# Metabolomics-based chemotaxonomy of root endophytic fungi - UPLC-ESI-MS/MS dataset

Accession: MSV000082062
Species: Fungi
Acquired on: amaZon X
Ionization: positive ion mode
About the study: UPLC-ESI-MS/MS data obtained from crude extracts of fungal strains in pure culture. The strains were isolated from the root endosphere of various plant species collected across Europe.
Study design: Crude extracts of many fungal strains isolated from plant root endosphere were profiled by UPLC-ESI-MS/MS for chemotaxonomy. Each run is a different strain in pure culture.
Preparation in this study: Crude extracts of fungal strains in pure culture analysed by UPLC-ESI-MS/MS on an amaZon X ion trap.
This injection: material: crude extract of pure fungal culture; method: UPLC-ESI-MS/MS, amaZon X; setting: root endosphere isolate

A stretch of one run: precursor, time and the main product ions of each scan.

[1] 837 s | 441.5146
medium (5 to 25%): 241.2742 286.1823. strong (over 25%): 137.0530 157.0375 161.1350 185.0380 189.1419 199.0332 201.1408 215.0983 227.0840 231.1152 233.1719 234.1677 235.0867 243.2718 247.2165 253.0910 255.1274 259.2402 285.1593 287.2543 301.1498 341.2335 405.0859 406.4282 423.3075 424.3690.

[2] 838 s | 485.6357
medium (5 to 25%): 304.0844 340.3410 379.2372 466.3456. strong (over 25%): 183.9491 212.2138 242.0844 243.2405 261.1466 300.1494 302.9905 339.2405 369.1468 379.9283 381.2410 407.1906 412.6785 413.1532 417.1479 427.2094 440.2773 451.3661 454.3630 459.3968 466.8673 467.2978 468.3038 469.2094.

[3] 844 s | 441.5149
medium (5 to 25%): 143.1786 149.1181 159.1557 161.0834 171.0530 174.9624 201.2219 212.1783 215.1353 230.2093 233.1250 235.0116 261.0607 270.2026 273.1442 285.3507 287.1411 301.1056 309.2343 383.1770 395.4281 420.2595 422.1540 432.2728. strong (over 25%): 345.0716 405.3218 423.3169 424.3692.

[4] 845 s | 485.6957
medium (5 to 25%): 228.1361 371.4004 403.2027 449.1726. strong (over 25%): 145.0633 191.1469 255.1332 256.1875 257.2405 291.0645 295.2141 303.0901 305.0714 311.3474 342.3343 356.2313 387.1004 394.4322 427.1766 429.2631 441.1802 442.3550 447.3968 466.3174 466.9660 467.4558 475.2100 476.6679.

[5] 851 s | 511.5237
medium (5 to 25%): 162.9592 211.0223 215.1495 238.9775 255.0948 311.2337 327.1494 327.3359 334.9281 367.2716 397.2224 399.2366 426.7469 439.2861 461.3660 463.1971 464.4776 468.1801 469.1661 475.1155 493.2679 494.2588 501.2406. strong (over 25%): 256.1756 451.3861 467.2141 477.2984 492.4471.

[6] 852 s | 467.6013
medium (5 to 25%): 157.0831 196.9926 211.8658 295.1730 326.1782 337.0080 338.1329 353.1743 375.2337 451.3010 460.1269 463.3101. strong (over 25%): 230.2303 283.0573 331.1541 346.2719 355.2428 383.2184 409.4914 417.3051 421.2179 423.2305 424.1732 425.2043 427.2191 447.3464 448.3605 449.4131.

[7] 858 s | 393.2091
weak (up to 5%): 167.9646. medium (5 to 25%): 113.1201 150.0318 167.0034 259.9519 260.2453 260.7665 280.0360 281.1188. strong (over 25%): 148.9895 279.0564.

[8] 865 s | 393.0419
weak (up to 5%): 289.1666 323.1953. medium (5 to 25%): 113.1308 149.9995 166.9795 260.1191 260.7932 268.0968 278.1040 280.0728 281.1326. strong (over 25%): 149.0194 279.0616.

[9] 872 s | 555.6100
medium (5 to 25%): 198.9904 221.0436 263.1164 271.2404 296.2628 298.3109 305.1157 311.3122 312.9310 316.3201 340.6781 345.1156 396.2180 406.0762 423.3456 493.0961 512.1394 517.4293 520.4250 520.9906 538.4055 538.8055 540.3967. strong (over 25%): 405.1590 467.2209 511.1859 537.2365 539.3873.

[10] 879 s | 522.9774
weak (up to 5%): 465.3487. medium (5 to 25%): 271.2874 299.3483. strong (over 25%): 270.2894 298.3528.

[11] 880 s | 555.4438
medium (5 to 25%): 255.2032 271.0643 278.9592 327.0531 343.2956 481.2444. strong (over 25%): 275.1154 298.2853 313.1561 314.2093 317.2564 361.8971 381.2093 405.0334 449.1887 467.1299 493.1735 509.3214 511.1921 511.4236 512.1465 517.4213 519.3162 536.3178 537.1360 538.5287 539.6080 553.3879.

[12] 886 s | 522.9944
weak (up to 5%): 272.2740 284.3262 337.0218 405.3502 476.3668 477.3863 487.7095 489.0797 504.4898. medium (5 to 25%): 255.0040 268.1577 271.2357 296.3696 297.0774 299.1222 329.2632 406.3887 451.2868 463.2223 465.3011 467.1353 505.3606 506.3711. strong (over 25%): 270.3405 298.3163.

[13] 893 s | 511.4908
weak (up to 5%): 227.1157 228.8973 335.1466 379.1972 453.2729 468.1907 478.3031. medium (5 to 25%): 197.0627 213.0708 256.0672 256.2888 283.1369 291.1736 327.1359 327.9066 395.2282 397.4341 423.2089 467.1814 493.2680 495.3354 503.4231 509.1445. strong (over 25%): 255.1380.

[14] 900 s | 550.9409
medium (5 to 25%): 299.3330 533.2275 534.2872. strong (over 25%): 298.3088.

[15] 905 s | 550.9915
weak (up to 5%): 343.1550 392.1982 467.1722 493.0889. medium (5 to 25%): 299.2771 505.2527 506.1923 534.3107 535.4332. strong (over 25%): 298.3336 533.2321.

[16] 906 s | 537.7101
medium (5 to 25%): 197.0699 213.0001 256.1173. strong (over 25%): 255.1002.

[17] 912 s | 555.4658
medium (5 to 25%): 209.0845 251.0847 261.8972 274.1154 284.1781 287.1427 329.1468 354.1783 361.0844 397.2596 403.0528 405.1838 421.3063 424.0846 427.2813 435.1468 441.4553 442.2406 446.1783 495.3032 526.3970 537.2157 538.3751 539.5531 553.4961. strong (over 25%): 511.2217 512.3000 536.4462.

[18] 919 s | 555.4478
medium (5 to 25%): 227.1066 285.1165 317.1157 321.2719 327.0960 341.2971 379.2014 399.2630 404.8971 405.1379 413.2455 413.4335 422.0534 427.3325 439.2561 449.1101 450.3346 468.2883 493.1743 512.4151 522.2959 529.6780 537.4154. strong (over 25%): 306.0232 467.0933 494.3543 511.2299 540.8345.

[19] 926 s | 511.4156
medium (5 to 25%): 157.1782 173.0528 256.3047 257.2062 335.2275 361.1637 369.3198 377.1165 379.0851 381.3656 402.8676 413.1781 452.3656 464.3034 493.5555 494.4132 495.2941 509.2343. strong (over 25%): 283.1948 325.9904 338.9280 423.1917 449.1661 450.1677 467.2074 468.1139 492.3219 493.3095.

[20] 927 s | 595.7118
weak (up to 5%): 578.2424. medium (5 to 25%): 255.1321 271.0655 314.1122 511.2675. strong (over 25%): 313.1431 577.2534.

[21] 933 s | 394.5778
weak (up to 5%): 308.2722 324.1630. medium (5 to 25%): 135.1143 211.1031 267.1169 269.1942 282.1354 335.2319. strong (over 25%): 134.0854 268.1448 322.2146 323.2122.

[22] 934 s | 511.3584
medium (5 to 25%): 242.0844 255.2095 257.0217 258.0227 274.2715 318.1160 388.1779 393.2717 396.3970 398.2994 405.0486 406.2092 423.1782 423.6802 424.1889 459.2441 468.1780 472.2103 492.4618 494.1513 495.3104. strong (over 25%): 283.1284 317.1780 397.4788 420.4106 449.2963 467.1728 493.1904.

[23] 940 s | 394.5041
weak (up to 5%): 171.1000 249.1662 297.1765. medium (5 to 25%): 135.1119 199.0874 211.1266 213.1196 251.1547 252.1534 267.1237 270.1220 283.1859 322.2357 324.2195 335.2317 336.2394 337.3214. strong (over 25%): 134.1168 268.1290 269.1389 323.2352.

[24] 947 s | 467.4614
medium (5 to 25%): 215.0421 281.0530 287.1469 293.0247 351.2294 352.3345 362.0592 375.3050 385.2720 408.2995 409.2994 421.2287 424.4425 425.1581 432.1941 433.1819 449.4341. strong (over 25%): 210.0770 239.1167 283.0991 335.0007 354.3460 423.1830 448.3858 449.2304 450.3712 451.2072 465.1897.

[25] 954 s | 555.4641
medium (5 to 25%): 188.9908 199.0571 214.9467 238.0675 242.9915 257.1376 277.1166 303.0545 361.1408 371.1160 405.0808 409.2411 411.0537 423.2297 449.1314 465.1782 467.2027 468.1529 493.3269 512.2278 518.0651 518.4304 536.2147 536.4644 537.1968 537.4265 538.3981. strong (over 25%): 511.1879.

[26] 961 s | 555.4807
medium (5 to 25%): 226.8972 255.3030 317.0842 327.1341 333.0529 371.0539 382.3345 405.2396 423.1185 427.2098 467.1780 468.1781 468.9597 491.2740 493.4092 494.1786 495.4923 521.1786 536.2395 537.1997 538.1271 539.3656 547.2095. strong (over 25%): 371.3978 379.0594 511.2137 512.1691 538.5005.

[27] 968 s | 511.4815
medium (5 to 25%): 169.9281 245.1156 257.0844 259.1646 283.1181 300.9664 326.9057 344.0859 350.2102 364.2405 379.0763 405.1636 406.2789 410.3348 423.2640 449.1579 455.3656 461.4081 464.9666 468.1819 468.4907 493.1190 493.3612 494.2722 495.3209 509.1653. strong (over 25%): 327.1243 467.1631.

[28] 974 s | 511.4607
medium (5 to 25%): 171.1404 186.8657 193.1467 235.1781 256.1578 267.0845 270.8967 273.0219 318.1468 327.1151 361.1495 361.3031 379.0919 405.2360 411.1480 423.1811 449.1290 452.3083 460.5218 464.4002 468.0976 468.2693 477.3123 493.2713 494.4127 495.2098. strong (over 25%): 283.2588 467.2425.

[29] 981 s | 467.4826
medium (5 to 25%): 175.1491 205.1156 229.0175 249.1468 254.0220 269.0218 271.1160 283.1150 300.7405 327.1547 337.1014 349.0843 353.1469 369.3033 387.1794 395.2655 434.2093 444.6761 465.1617. strong (over 25%): 239.1192 317.0462 421.2791 423.1785 425.3026 448.2563 449.2342 450.2354 451.4139.

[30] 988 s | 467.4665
medium (5 to 25%): 184.9027 300.2351 319.1780 323.2405 337.0097 355.0023 365.4479 385.2101 394.9613 419.8223 420.8116 422.2942 424.1163 431.2295 432.7717 450.3991 451.4589 459.6886. strong (over 25%): 151.0850 168.0131 199.0322 239.0805 283.1254 405.1818 419.2154 423.1609 449.2374 450.8676.

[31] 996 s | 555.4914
weak (up to 5%): 202.1333 361.0024 405.1990 536.4006. medium (5 to 25%): 215.0317 217.2406 262.0377 328.1276 335.1142 371.2105 399.2718 405.0726 423.1132 449.2154 450.2138 452.2100 453.4290 467.1559 493.2650 495.3676 508.9913 512.3287 513.2673 519.3842 520.3872 537.2046 553.4036. strong (over 25%): 511.2263.

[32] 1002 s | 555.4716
medium (5 to 25%): 167.9284 199.1096 215.0531 246.9908 309.2101 328.0229 345.3345 371.2080 416.3030 422.3970 423.2732 427.1154 449.1521 484.3342 494.2746 497.1780 508.9597 511.4713 511.9431 512.2413 519.2469 536.9932 539.3601. strong (over 25%): 375.2097 467.0439 493.2164 507.5218 511.1838.

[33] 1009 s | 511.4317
medium (5 to 25%): 215.0844 235.0510 255.0839 261.0526 284.2395 286.9952 327.2578 347.1199 361.1570 362.1700 379.1396 424.3345 437.1202 449.1250 461.5551 468.3655 491.8742 492.3649 492.5064 493.4144. strong (over 25%): 283.1289 405.0980 423.1663 467.1543 493.2153 494.3645 495.2469 509.3174.

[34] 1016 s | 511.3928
medium (5 to 25%): 252.9641 275.2363 317.1269 326.9562 328.1164 335.2008 400.2094 405.0819 411.4217 423.1660 426.1470 451.2768 453.2893 456.1796 463.3969 464.3077 468.2391 476.0531 491.3552 493.1854 494.5533 495.2409. strong (over 25%): 256.2220 273.1834 283.1450 449.3205 465.3608 467.1991.

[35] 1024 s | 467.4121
medium (5 to 25%): 133.1165 171.1163 267.0467 281.1467 300.2706 310.9582 379.0603 383.1781 406.2096 409.2547 418.3030 420.1584 422.2621 425.2408 432.7999 433.2812 449.1970 450.3608 464.5331. strong (over 25%): 163.0345 239.0606 283.0913 354.9980 410.3486 421.2746 423.1230 451.2105 465.2257.

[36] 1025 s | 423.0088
weak (up to 5%): 351.2506. medium (5 to 25%): 134.1205 148.0921 322.2347 338.2614 350.3643. strong (over 25%): 336.2372 337.2469.

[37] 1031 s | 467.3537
medium (5 to 25%): 196.1779 299.0535 389.2094 398.1158 407.0845. strong (over 25%): 137.1155 155.0840 229.1517 283.1801 289.1638 297.3643 305.2716 312.1155 326.3342 337.0737 352.2202 379.1740 399.0912 405.2244 410.1651 421.2895 423.0567 423.2932 424.1451 425.0699 449.2445 451.3683 459.2407.

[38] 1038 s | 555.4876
weak (up to 5%): 251.0846 462.7411. medium (5 to 25%): 199.1348 258.0221 304.0530 315.2404 317.1479 327.2813 371.2137 371.3712 383.0842 402.2720 405.2368 415.4908 423.0990 432.3342 433.4280 468.2201 495.2017 509.1467 512.1478 512.3982 520.1782 536.5547 537.3315 553.2742. strong (over 25%): 467.3358 511.2168.

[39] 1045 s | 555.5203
medium (5 to 25%): 229.0842 244.0631 246.0216 273.0166 298.2094 327.2152 329.1600 351.1469 371.2029 379.1245 405.2142 449.2367 450.3035 467.1050 468.1468 509.2092 510.4908 512.2959 513.4592 518.3031 521.0531 525.4225 536.5404 537.3330 538.4417 539.3864. strong (over 25%): 423.2519 511.2335.

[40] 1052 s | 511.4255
medium (5 to 25%): 217.0945 221.0543 255.1660 311.1281 316.9888 344.1470 397.1780 432.7718 438.1780 449.0815 463.1560 465.2798 469.4154 493.1404 494.2587 495.3027. strong (over 25%): 258.9905 282.9926 283.3051 327.1517 405.1829 423.1562 464.9618 467.1779 468.1199 491.3527 495.1409 509.2192.

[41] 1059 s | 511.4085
medium (5 to 25%): 185.9280 209.2085 228.0535 261.0847 264.8981 283.1834 309.0880 317.0295 324.3031 327.1612 328.2405 387.2718 405.1661 411.2091 423.2643 446.8030 447.4594 462.5219 465.0855 468.1961 477.3343 482.8967 492.1817 492.4669 493.1810 494.4615 509.3976. strong (over 25%): 467.2054.

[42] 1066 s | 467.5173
strong (over 25%): 221.0843 239.0762 279.2722 283.1455 311.0550 323.1475 326.1624 328.1613 335.1302 337.1745 338.1973 339.1528 355.0962 371.3677 375.1797 379.9293 385.1591 392.1683 394.1781 411.1846 419.2108 421.2862 423.1984 434.3362 447.6652 450.3815 451.3780 458.2093.

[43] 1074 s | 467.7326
medium (5 to 25%): 345.2111 369.2242 376.2096 419.7729 426.7237 427.2411 446.7601 458.6744. strong (over 25%): 256.9907 283.2098 328.1221 335.0475 337.1627 338.1260 339.2001 349.1080 356.2093 378.0944 385.1335 386.2404 387.0735 399.2078 403.2399 418.2702 421.3018 423.0984 433.8035 459.3547.

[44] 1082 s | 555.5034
medium (5 to 25%): 253.2721 257.2093 311.2230 318.9783 327.2402 379.1709 401.1951 405.0960 406.1155 450.3654 474.9750 502.3049 505.2721 513.1562 515.6781 530.3656 533.6358 534.8040 539.0330. strong (over 25%): 301.1033 371.1740 423.2892 467.2000 511.2375 512.1752 533.0703 535.6166 537.5142.

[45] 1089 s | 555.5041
medium (5 to 25%): 243.1155 259.1466 298.9679 361.2646 406.2732 426.1779 448.7096 455.2362 459.1781 466.9951 467.2625 468.2263 471.1157 479.9594 492.0845 493.3539 512.2725 525.8043 527.7588 532.3324 536.9296 537.2039 539.0222 550.3969 551.1179 552.5596. strong (over 25%): 511.2033 546.7428.

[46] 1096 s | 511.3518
medium (5 to 25%): 168.9910 178.8503 189.0918 287.1449 331.9597 379.1489 401.0530 405.2816 411.8418 423.1131 432.8344 437.4521 461.6758 463.7939 465.7110 483.5759 484.3438 485.8044 491.2090 492.9034 495.1782 500.5842 505.7108. strong (over 25%): 466.1667 467.2171 468.1369 492.3499 509.1519.

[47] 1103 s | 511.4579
medium (5 to 25%): 229.2098 257.2405 327.1345 370.6790 405.1121 413.2479 423.0166 423.2479 424.2403 429.2404 430.2093 432.3031 449.1172 460.4284 463.8321 465.8343 468.1924 483.1319 486.7558 492.1697 495.0695 500.5544 503.6513 504.4016 505.6175 506.8344 509.3184. strong (over 25%): 467.1680.

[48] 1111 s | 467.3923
medium (5 to 25%): 307.0219 362.8344 367.8072 368.3125 385.2422 388.3672 392.1232 402.0533 419.2718 421.1526 421.9430 440.1472 463.0042. strong (over 25%): 173.0217 251.8345 317.0983 403.9294 406.1671 423.1378 424.1884 433.1171 446.8946 447.9345 449.2207 451.2918 452.9292 455.8006 456.7690.

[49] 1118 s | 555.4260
medium (5 to 25%): 337.2453 361.7993 362.9366 379.1577 450.4924 454.2717 492.8544 493.2111 494.1879 496.0136 498.0860 507.0381 523.8352 527.5393 531.3917 536.7379 545.3405 545.8041. strong (over 25%): 449.2986 455.1768 466.3031 484.5125 509.2253 511.2067 512.2173 513.2054 517.2388 524.4822.

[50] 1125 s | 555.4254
medium (5 to 25%): 361.8799 405.1772 421.2407 455.1932 456.0398 457.1786 468.0092 469.9288 491.0471 494.1715 495.7089 509.2119 517.7489 523.7087 525.3553 531.0824 536.4486 553.2616. strong (over 25%): 362.8808 449.1201 467.1629 493.2639 495.2013 507.5858 511.1506 512.2119 513.4297 537.3672.

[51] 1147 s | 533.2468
medium (5 to 25%): 177.0769 216.0428 232.9517 258.8655 283.0447 295.1621 327.0889 393.3033 486.7382 487.0387 515.1913. strong (over 25%): 189.0167 215.1147 239.0797 251.0893 339.1957 383.1309 427.1139 445.2719 488.8970 489.2300 509.9283 511.1473 513.6202 514.5814 515.4921 516.9410 524.0874.

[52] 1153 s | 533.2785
medium (5 to 25%): 177.1970 221.0681 233.0531 240.1264 259.7407 283.0912 356.9744 427.1425 437.2722 446.1148 458.8035 471.1912 488.8804 506.8358 515.4821. strong (over 25%): 177.0094 189.0574 215.0556 239.0996 251.0087 295.0991 339.1450 383.1371 401.1584 445.1949 489.1800 514.1947 515.1688.

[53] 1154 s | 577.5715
strong (over 25%): 177.0085 178.0734 188.8485 189.0896 195.0455 215.0650 216.1156 220.8194 221.1250 235.0856 238.9623 239.0877 251.0517 259.1098 283.1624 295.2318 313.0762 339.1101 357.2130 429.9612 489.2150 489.4270 496.5298 533.2004 541.0846 558.6858 571.0938 573.8977.

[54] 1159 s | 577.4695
medium (5 to 25%): 251.1411 513.4280 550.1837 557.1240 559.3969 571.6830. strong (over 25%): 177.0793 189.0329 195.0403 207.0307 215.0704 221.0526 233.0714 238.9723 282.9490 295.0635 309.1287 327.1194 339.9597 383.2004 401.1888 427.2537 446.2295 471.1617 480.7404 489.1997 505.0265 533.2021.
